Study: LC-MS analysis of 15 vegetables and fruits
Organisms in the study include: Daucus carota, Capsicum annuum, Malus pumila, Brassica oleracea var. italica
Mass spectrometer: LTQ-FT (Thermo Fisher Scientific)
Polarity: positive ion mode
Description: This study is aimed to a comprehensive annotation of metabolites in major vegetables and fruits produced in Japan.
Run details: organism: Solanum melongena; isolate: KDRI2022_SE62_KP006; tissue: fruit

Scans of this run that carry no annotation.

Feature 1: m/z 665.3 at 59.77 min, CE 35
mass/charge  norm. int.
657.0  6.91
649.4  5.30
648.4  95.80
647.6  29.17
645.4  10.99
644.5  14.31
643.2  15.12
641.2  16.49
630.5  24.96
629.8  19.67
622.5  7.85
621.4  4.55
620.4  4.48
605.7  8.51
594.2  8.09
585.7  8.25
569.1  5.39
546.2  6.90
511.6  4.55
495.5  8.76
491.3  8.90
474.0  100.00
472.9  21.66
465.2  10.52
456.3  89.21
455.6  21.77
454.3  7.24
450.3  5.92
449.4  4.77
438.4  28.61
405.3  6.00
334.3  7.84
313.2  10.58
294.1  11.38
273.1  4.13
221.3  6.93

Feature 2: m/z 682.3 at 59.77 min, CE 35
mass/charge  norm. int.
665.4  9.24
664.5  38.87
663.4  23.79
662.6  11.48
659.9  6.18
650.5  5.53
647.2  34.84
646.4  32.45
645.3  62.35
638.3  6.28
629.4  8.86
628.4  15.64
627.2  22.49
609.4  21.18
577.9  5.36
577.1  5.32
568.3  6.01
565.3  28.74
548.3  10.25
547.0  8.45
530.4  17.74
529.5  38.01
526.1  20.62
525.2  52.98
524.6  8.87
508.4  5.54
507.2  36.01
489.4  45.90
473.1  65.09
455.3  100.00
449.4  9.58
419.2  5.76
409.4  18.19
369.1  40.36
353.3  6.92
317.0  6.31

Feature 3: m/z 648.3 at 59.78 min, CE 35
mass/charge  norm. int.
630.3  100.00
629.3  7.39
612.2  67.53
602.3  4.52
599.8  2.75
584.0  2.24
567.0  4.88
552.1  2.16
474.2  8.36
473.1  6.55
456.2  78.17
455.2  29.35
449.0  2.40
438.3  24.32
437.3  13.87
428.2  4.97
420.3  2.85
419.3  8.20
410.2  2.29
258.2  6.96

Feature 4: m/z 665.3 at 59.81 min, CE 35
mass/charge  norm. int.
655.9  2.35
647.2  34.77
646.3  6.04
629.2  16.36
621.5  4.82
620.3  6.21
611.5  2.17
473.2  100.00
463.4  2.20
455.2  38.60
454.5  5.25
449.0  2.87
437.2  8.00
415.4  2.03
257.0  5.13

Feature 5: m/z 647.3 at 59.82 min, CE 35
mass/charge  norm. int.
629.2  61.38
611.3  46.75
531.1  2.28
473.1  12.03
455.2  100.00
437.3  24.34
436.6  2.16
419.3  2.01
409.3  3.61
391.2  2.70
257.2  5.04

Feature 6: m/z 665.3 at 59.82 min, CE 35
mass/charge  norm. int.
655.4  13.27
648.8  10.48
648.1  61.62
636.9  21.86
634.4  20.52
630.2  45.68
626.5  7.97
622.5  8.53
621.6  13.51
620.3  16.22
612.3  11.74
608.3  13.53
601.9  9.27
594.2  9.59
590.3  15.99
580.5  13.76
579.2  19.18
535.2  10.49
532.8  11.04
524.4  8.23
523.3  16.02
509.3  17.29
484.5  8.47
480.6  9.48
474.2  100.00
473.3  32.45
469.9  11.97
464.3  22.86
456.1  58.01
455.3  27.39
437.9  17.10
371.1  10.08
356.2  9.29
353.3  16.20
291.4  11.24
243.9  8.30

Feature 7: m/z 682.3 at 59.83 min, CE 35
mass/charge  norm. int.
665.1  29.32
664.2  32.91
663.2  19.43
646.8  82.96
645.6  16.37
638.6  5.98
637.5  13.28
628.3  4.10
627.4  13.42
610.1  6.45
606.3  4.06
593.9  6.09
565.6  6.16
547.6  6.30
544.7  7.14
540.1  4.31
530.3  5.69
529.3  5.74
526.2  5.72
525.0  17.47
522.3  5.63
507.3  7.56
490.4  9.69
489.4  12.54
473.8  5.12
473.2  69.34
472.5  5.85
455.3  100.00
447.2  4.39
437.2  7.03
421.7  5.41
409.3  8.84
369.2  18.16
335.2  4.51
329.1  4.13
325.3  4.16

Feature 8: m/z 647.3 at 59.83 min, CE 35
mass/charge  norm. int.
630.4  100.00
629.6  11.62
620.2  2.73
612.2  67.48
602.4  6.09
594.3  2.31
584.4  3.90
578.9  2.44
543.3  2.76
535.7  5.51
532.3  3.07
519.2  2.09
474.4  15.39
473.2  3.92
456.3  90.58
455.4  61.23
438.3  23.82
437.3  13.28
421.1  2.65
410.2  5.09
409.2  5.53
381.7  3.08
358.0  3.04
350.0  2.18
258.1  3.39
257.1  5.99

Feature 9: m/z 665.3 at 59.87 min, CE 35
mass/charge  norm. int.
657.3  3.60
656.7  7.40
649.7  5.05
649.0  4.75
648.1  66.60
641.1  12.13
634.5  3.27
630.9  3.08
630.2  48.19
622.4  4.52
621.4  14.33
620.3  4.72
616.1  3.38
612.3  9.70
602.3  3.10
589.9  11.75
581.2  4.57
544.5  6.16
521.7  6.96
518.0  11.09
504.1  4.39
499.4  11.74
485.5  6.50
474.2  100.00
473.1  20.57
460.2  4.57
456.3  38.18
455.3  13.61
406.4  4.17
343.0  3.58
334.4  7.75
329.3  3.10
319.5  3.05
293.3  6.56
276.2  3.78
207.3  5.22

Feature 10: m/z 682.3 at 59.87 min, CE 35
mass/charge  norm. int.
673.4  3.62
669.0  4.11
665.5  13.16
664.5  48.66
663.2  8.57
655.6  4.47
654.9  6.16
647.0  48.07
646.2  39.84
645.2  11.69
638.7  2.99
637.3  5.59
634.4  3.07
629.2  3.33
627.9  9.05
618.1  3.15
610.5  4.07
595.3  4.20
553.2  3.85
537.6  3.86
535.4  7.37
525.1  8.42
490.2  7.14
489.1  4.14
473.2  66.80
469.3  3.49
456.7  5.51
455.3  100.00
454.7  9.46
449.1  3.67
437.3  9.28
409.3  5.39
403.2  2.85
392.6  2.94
352.4  2.92
287.9  3.51

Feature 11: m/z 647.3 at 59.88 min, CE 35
mass/charge  norm. int.
630.3  100.00
625.3  2.74
612.4  58.74
611.2  2.49
602.3  8.72
584.6  4.80
567.3  2.55
474.2  9.80
473.0  2.73
456.3  93.46
455.3  31.91
438.3  26.32
437.3  5.55
428.3  3.71
420.3  2.52
410.1  7.22
409.2  2.70
392.4  2.03
391.2  3.33
388.6  2.22
382.8  2.34
339.3  3.38
338.1  3.39
258.3  2.76

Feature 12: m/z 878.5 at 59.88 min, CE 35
mass/charge  norm. int.
733.4  2.16
732.4  29.35
717.5  2.54
716.6  19.37
570.5  11.02
409.4  5.80
408.4  100.00
390.3  18.95

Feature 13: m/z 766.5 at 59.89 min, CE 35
mass/charge  norm. int.
750.6  6.89
749.5  49.39
748.4  94.29
747.5  27.44
746.9  3.17
730.4  2.79
677.4  2.71
676.5  3.59
603.5  5.02
602.5  5.56
594.4  2.47
586.2  5.56
585.1  5.08
546.3  11.51
545.3  100.00
528.5  13.45
527.5  6.84
515.3  12.90
514.4  43.60
513.4  4.92
512.3  4.15
510.6  3.38
509.6  5.55
492.4  2.76
474.4  5.68
473.3  10.43
439.3  3.73
438.3  4.69
293.2  2.14
275.3  2.40
222.0  14.99

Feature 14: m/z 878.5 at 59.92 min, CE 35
mass/charge  norm. int.
860.2  2.54
733.4  2.38
732.4  32.45
717.3  3.92
716.4  20.43
570.3  12.74
409.4  5.69
408.3  100.00
391.5  2.29
390.3  17.82

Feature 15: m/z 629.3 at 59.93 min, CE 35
mass/charge  norm. int.
620.9  4.13
620.0  3.76
613.5  2.84
611.2  65.43
602.6  4.16
601.4  2.61
593.1  14.56
586.2  5.81
584.2  2.25
583.3  6.82
569.3  3.73
566.4  2.47
548.5  4.10
538.3  5.71
527.0  3.04
518.8  2.60
503.1  4.39
501.8  6.21
476.4  4.07
455.1  28.34
437.3  100.00
419.3  39.99
409.3  24.54
393.3  3.26
391.3  2.40
384.8  3.58
375.5  5.04
373.2  2.66
355.2  9.75
321.1  3.70
308.3  2.56
291.2  2.50
265.0  3.53
257.1  4.72
215.0  9.59
197.1  2.58

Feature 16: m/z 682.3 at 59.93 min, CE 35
mass/charge  norm. int.
666.0  12.54
665.2  100.00
652.1  6.06
648.5  5.86
647.8  56.40
647.0  24.13
639.4  7.20
637.3  12.02
629.7  10.06
622.1  6.08
620.3  7.15
609.8  8.48
607.2  11.52
602.8  15.69
593.5  9.24
587.2  5.48
575.3  11.75
540.9  12.46
526.0  7.21
521.5  18.21
513.2  9.48
511.3  7.51
490.9  17.08
473.9  30.20
471.2  13.87
456.3  28.74
455.3  31.32
450.2  6.25
448.2  7.81
437.4  17.83
431.1  9.10
421.2  9.80
413.3  6.22
383.3  8.00
373.2  5.79
205.0  7.37

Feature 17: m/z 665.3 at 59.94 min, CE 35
mass/charge  norm. int.
658.4  11.47
649.7  8.75
649.0  100.00
643.5  10.23
640.3  8.04
631.1  57.52
629.5  8.18
623.2  12.44
622.2  10.07
609.3  11.11
592.9  7.18
587.6  6.07
585.1  9.13
576.7  16.61
573.2  6.97
550.8  8.44
547.1  6.12
543.2  6.54
538.3  6.95
528.3  8.75
493.3  11.84
477.3  7.38
475.8  9.11
475.1  33.25
474.3  18.14
462.5  16.72
457.2  12.48
456.4  5.89
455.3  36.89
450.1  13.22
443.6  6.74
433.3  11.54
327.3  7.93
323.9  6.35
255.4  12.56
193.0  9.00

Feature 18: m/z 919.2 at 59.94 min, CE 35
mass/charge  norm. int.
901.5  4.97
900.4  6.48
757.0  100.00
627.0  2.83
465.2  21.97
303.0  54.35

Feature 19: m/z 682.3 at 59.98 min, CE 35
mass/charge  norm. int.
674.3  18.60
666.9  14.07
665.7  58.35
664.9  100.00
651.3  13.66
648.0  66.46
647.2  44.29
638.3  24.32
629.4  25.49
627.4  7.81
625.5  9.88
623.2  12.51
595.1  5.74
593.5  12.87
587.4  10.48
561.2  6.40
554.4  14.14
545.7  16.96
521.1  14.88
491.3  61.33
477.8  14.17
474.2  50.49
473.1  32.37
471.2  12.48
468.4  6.42
463.1  10.16
456.2  46.14
455.4  8.45
450.9  6.81
445.4  7.83
437.0  8.58
367.2  12.92
293.4  6.63
257.3  6.62
230.9  14.62
221.1  7.98

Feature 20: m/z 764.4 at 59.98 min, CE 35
mass/charge  norm. int.
748.6  15.12
747.5  68.12
746.4  100.00
745.7  17.14
730.5  2.73
729.5  7.32
728.5  4.81
727.7  2.05
693.5  6.29
692.6  2.32
689.5  2.82
677.4  2.35
676.4  8.69
675.4  17.00
659.5  2.47
602.4  8.10
585.5  6.93
543.4  3.49
531.4  3.23
514.3  30.30
512.4  11.41
473.2  4.48
472.2  2.45
471.3  5.81

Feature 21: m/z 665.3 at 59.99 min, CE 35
mass/charge  norm. int.
657.8  16.80
651.1  11.35
649.7  14.56
649.0  100.00
635.2  5.24
631.3  30.47
623.7  6.14
621.3  6.34
608.8  10.77
593.2  10.60
577.5  8.00
576.3  10.94
568.5  12.41
535.2  8.72
511.2  7.17
503.4  20.90
497.5  6.10
487.5  4.93
475.0  51.03
474.0  34.55
473.0  19.14
469.4  6.95
463.7  9.77
457.3  32.86
439.3  5.64
438.4  9.01
429.0  7.29
420.8  13.59
407.5  5.94
375.4  6.82
367.5  5.46
349.6  4.52
336.9  10.92
317.2  6.66
310.4  6.41
307.0  4.52

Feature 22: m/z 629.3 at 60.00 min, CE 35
mass/charge  norm. int.
612.2  7.76
611.2  90.19
610.5  5.00
593.4  32.42
588.0  4.08
585.3  5.14
583.6  4.39
582.9  7.19
579.2  9.11
533.0  4.50
528.7  3.21
524.2  3.42
520.8  4.41
468.9  3.34
467.5  3.89
455.2  31.10
452.2  4.09
449.4  5.07
448.6  3.87
437.2  100.00
419.2  46.61
411.3  3.77
409.3  42.65
399.1  4.30
391.4  10.25
383.3  5.51
367.5  3.61
355.4  4.56
339.5  3.22
337.2  3.33
331.6  3.94
295.0  4.83
275.1  3.84
257.2  10.60
220.3  3.16
215.0  12.12

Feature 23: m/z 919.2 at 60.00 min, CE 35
mass/charge  norm. int.
901.6  3.87
900.5  9.92
757.0  100.00
465.1  25.85
303.0  75.05

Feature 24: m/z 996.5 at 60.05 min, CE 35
mass/charge  norm. int.
978.8  3.82
977.6  6.11
964.6  3.95
959.9  2.31
952.8  3.56
952.0  2.80
936.6  3.32
912.8  4.70
906.1  5.32
850.4  5.06
804.2  3.20
764.2  19.04
751.6  2.90
748.4  3.92
746.7  7.42
731.4  31.71
730.6  13.75
713.3  100.00
704.6  3.48
688.4  5.02
687.3  2.49
681.4  4.08
670.4  5.10
629.1  2.49
618.5  4.34
558.9  4.23
456.3  6.87
450.4  4.21
441.3  8.06
438.1  2.46
396.4  6.26

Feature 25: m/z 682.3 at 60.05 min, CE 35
mass/charge  norm. int.
674.5  13.72
666.3  14.93
665.5  48.22
664.8  52.39
655.9  13.84
651.5  16.03
647.9  100.00
646.4  10.56
645.5  25.88
642.8  24.04
638.8  25.63
633.5  10.24
625.4  8.37
611.6  7.79
584.7  32.23
570.2  12.84
562.7  11.35
545.1  13.16
538.1  7.64
519.3  14.37
511.3  12.88
491.2  48.97
474.3  67.09
473.6  22.85
472.6  11.41
467.6  8.21
456.2  91.46
455.3  42.58
438.3  16.05
436.3  14.17
417.0  9.52
353.4  12.42
350.4  13.34
315.3  12.67
256.7  12.46
234.1  8.56

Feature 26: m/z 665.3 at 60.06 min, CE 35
mass/charge  norm. int.
658.0  22.49
649.0  100.00
644.7  12.50
635.0  11.82
631.1  61.67
622.2  8.16
621.1  22.07
613.7  12.59
598.3  12.94
595.8  23.63
585.1  13.82
571.9  27.83
569.6  18.82
565.5  13.45
543.5  6.93
535.4  7.51
521.5  14.00
520.6  23.94
509.1  7.23
504.0  15.75
497.1  13.02
487.5  11.68
480.9  10.47
475.3  74.61
474.2  38.65
457.3  10.95
456.2  10.39
455.1  14.26
440.9  8.50
395.0  10.83
381.1  15.34
371.6  23.19
338.1  7.04
333.3  7.64
326.2  8.72
210.7  12.56

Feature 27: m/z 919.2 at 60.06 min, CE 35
mass/charge  norm. int.
901.4  3.78
900.4  8.00
757.0  100.00
465.0  21.41
303.0  65.58

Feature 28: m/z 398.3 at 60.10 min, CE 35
mass/charge  norm. int.
380.2  5.91
295.2  90.77
277.2  100.00
259.2  4.04
249.2  4.86
241.1  3.52
231.2  2.17
185.0  2.93
181.1  4.01
165.1  2.32
139.1  2.21

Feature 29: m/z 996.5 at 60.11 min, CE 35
mass/charge  norm. int.
978.5  15.82
977.6  5.18
961.0  3.43
951.9  4.35
945.8  4.46
899.9  5.37
892.1  4.91
883.9  3.77
869.6  2.33
850.4  15.67
804.5  2.65
764.3  35.33
760.7  3.56
751.3  2.04
749.1  2.14
739.3  2.22
732.0  6.55
731.2  35.33
713.2  100.00
688.1  3.07
625.5  2.99
618.3  21.91
606.0  3.00
584.5  5.32
547.3  7.62
503.1  2.48
485.0  2.04
456.4  14.04
452.2  3.07
438.4  5.35
396.3  5.31
368.0  5.11
353.3  5.43
299.0  2.68

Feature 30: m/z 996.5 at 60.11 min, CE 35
mass/charge  norm. int.
981.0  3.11
980.1  5.95
979.4  8.34
978.4  5.70
966.7  2.98
965.2  11.04
961.7  3.42
937.3  4.66
898.1  4.30
891.9  2.49
851.5  3.71
832.5  5.78
820.3  5.07
805.3  8.89
788.3  4.25
787.3  5.27
765.4  8.59
732.2  3.57
731.2  26.10
714.2  40.11
713.2  100.00
702.5  3.45
689.4  3.97
672.4  2.70
671.4  2.24
669.3  3.25
652.8  4.15
618.3  7.56
567.1  2.63
559.5  2.50
548.3  5.89
516.5  3.49
485.2  2.91
457.2  16.65
367.4  2.26
280.3  6.63

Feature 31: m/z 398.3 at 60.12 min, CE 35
mass/charge  norm. int.
382.4  2.11
381.2  18.52
296.2  93.80
295.3  59.47
278.3  100.00
277.2  50.98
260.2  8.01
259.1  3.52
250.2  7.08
249.2  3.40
242.2  4.79
241.2  2.37
185.1  2.61
182.1  3.48
181.1  2.58
176.1  2.10
174.7  2.40
165.0  3.28
139.1  2.18

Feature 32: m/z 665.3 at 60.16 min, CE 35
mass/charge  norm. int.
649.0  2.87
647.2  24.71
646.2  5.53
629.2  18.90
473.1  100.00
472.0  3.04
455.3  36.55
437.1  6.30
373.1  2.43
257.2  6.46

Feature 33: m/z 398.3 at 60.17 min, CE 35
mass/charge  norm. int.
380.3  5.98
295.2  100.00
277.2  76.51
259.2  4.86
249.2  3.84
241.2  2.95
231.2  2.07
185.1  2.35

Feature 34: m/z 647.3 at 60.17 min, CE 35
mass/charge  norm. int.
629.2  52.34
626.3  2.17
611.3  37.43
601.2  2.70
583.2  2.39
473.2  10.24
455.2  100.00
437.2  16.24
419.3  2.07
409.3  3.79
315.1  4.72
257.2  6.44

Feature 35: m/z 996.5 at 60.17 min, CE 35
mass/charge  norm. int.
979.6  9.39
978.7  9.34
977.7  16.66
968.9  9.84
964.4  9.34
959.3  5.77
952.5  5.71
943.2  7.46
936.7  12.63
936.0  8.30
932.4  9.21
914.8  22.81
910.4  4.19
899.8  12.12
850.3  20.94
836.1  24.78
815.7  5.95
784.6  5.30
782.8  10.09
764.4  41.99
731.3  36.50
713.2  100.00
683.3  4.08
618.3  20.74
576.7  8.65
558.3  11.82
547.8  6.19
546.9  9.44
494.4  5.40
475.3  5.41
473.5  8.38
456.3  55.03
433.4  4.20
411.5  4.36
396.4  14.92
379.3  4.50

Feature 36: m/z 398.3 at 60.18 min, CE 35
mass/charge  norm. int.
381.2  10.32
296.2  100.00
295.2  56.49
278.2  58.11
277.2  33.54
260.2  3.80
250.2  2.38
242.1  2.19

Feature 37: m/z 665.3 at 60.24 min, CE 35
mass/charge  norm. int.
647.2  26.73
646.4  9.11
629.3  16.33
621.3  2.02
568.3  4.21
546.4  2.13
473.2  100.00
455.3  41.58
437.2  10.58
419.4  4.11
309.3  2.22
293.2  2.45
257.1  4.50

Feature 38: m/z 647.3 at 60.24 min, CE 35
mass/charge  norm. int.
629.2  63.53
611.3  34.67
601.3  3.38
473.1  12.41
455.3  100.00
449.3  3.10
437.2  22.92
409.3  4.71
315.1  4.01
257.1  7.98
255.1  2.82

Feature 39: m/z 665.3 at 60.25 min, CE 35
mass/charge  norm. int.
659.8  7.27
656.7  14.75
648.4  29.66
647.5  10.08
644.2  4.84
638.9  6.41
634.3  8.78
633.6  5.51
630.9  6.07
630.2  39.75
620.1  3.91
618.6  5.91
609.1  6.00
594.2  5.07
557.5  7.92
520.4  5.37
512.4  4.02
496.1  8.23
493.3  10.63
477.4  5.82
474.3  100.00
473.2  46.97
456.3  58.94
455.7  9.11
450.2  4.46
448.4  3.92
438.0  16.11
435.4  4.33
406.6  5.21
397.9  7.51
370.9  4.21
364.4  4.79
349.2  5.44
343.7  4.35
311.9  4.82
293.4  6.04

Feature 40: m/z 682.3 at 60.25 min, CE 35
mass/charge  norm. int.
665.8  7.19
664.9  100.00
663.9  33.40
654.8  24.17
651.6  9.21
646.9  83.20
636.4  8.01
629.0  12.01
627.4  6.34
615.8  7.70
609.1  24.58
603.4  16.53
602.2  10.23
600.6  43.09
588.4  8.90
586.7  20.32
574.3  8.79
573.1  13.66
549.6  11.94
542.9  7.48
541.4  6.98
527.4  16.56
521.0  11.39
519.6  10.84
513.1  28.74
509.1  7.21
495.5  7.28
473.2  95.70
455.1  69.63
444.2  8.23
388.0  6.99
373.1  27.98
353.8  6.73
349.1  6.54
293.3  7.48
257.2  7.28
